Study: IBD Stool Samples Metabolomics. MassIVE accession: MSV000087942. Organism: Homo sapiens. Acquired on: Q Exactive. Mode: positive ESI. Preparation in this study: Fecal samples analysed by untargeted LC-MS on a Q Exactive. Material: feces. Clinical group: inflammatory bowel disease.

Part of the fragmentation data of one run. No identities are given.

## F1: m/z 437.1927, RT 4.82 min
m/z 70.065/9.58 81.070/10.52 93.070/12.18 95.086/13.71 105.070/7.91 109.101/12.70 115.087/10.91 133.101/9.87 135.117/8.48 158.092/11.55 159.117/10.35 175.119/9.13 303.120/10.28 437.194/100.00.

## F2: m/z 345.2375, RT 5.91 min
m/z 91.890/0.78 95.086/0.61 119.086/1.79 345.238/100.00.
